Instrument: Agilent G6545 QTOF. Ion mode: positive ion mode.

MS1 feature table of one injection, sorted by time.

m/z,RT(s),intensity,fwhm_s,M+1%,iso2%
353.266,574,4.0e3,4,-,-
537.131,574,3.2e3,4,26,38
190.001,574,1.2e4,4,-,-
239.237,574,8.7e3,4,20,-
533.135,574,4.9e3,5,35,93
433.210,574,4.7e3,4,27,43
464.483,574,4.6e3,5,38,-
191.996,574,4.5e3,4,-,-
117.959,574,4.3e3,55,-,-
528.156,574,4.0e3,5,39,47
359.245,574,3.3e3,3,58,-
101.965,575,2.0e4,61,-,-
184.986,575,1.0e4,46,-,-
876.661,575,2.9e3,5,46,-
967.616,576,1.5e4,3,77,35
141.139,576,1.4e4,84,-,-
410.288,576,7.5e3,4,34,-
848.630,576,4.2e3,4,45,-
853.585,576,3.4e3,10,50,-
138.974,576,3.0e3,59,-,-
202.861,576,2.8e3,27,-,-
354.149,576,1.4e4,68,-,-
640.614,576,7.5e3,3,52,-
973.548,576,6.4e3,6,65,-
186.981,576,4.0e3,40,-,-
182.962,577,1.4e4,56,-,-
145.955,577,1.2e4,50,-,-
576.332,577,9.9e3,3,44,-
432.302,577,8.8e3,4,39,-
450.322,577,8.1e3,3,27,-
804.604,577,6.9e3,4,42,14
832.634,577,4.6e3,4,49,-
284.911,577,4.4e3,31,26,-
540.535,577,4.3e3,3,41,-
1014.630,577,2.9e3,4,76,-
390.292,577,2.9e3,5,-,-
609.451,577,2.8e3,8,56,-
279.094,577,1.1e4,34,-,-
691.313,577,6.4e3,3,41,-
809.560,577,4.6e3,4,-,-
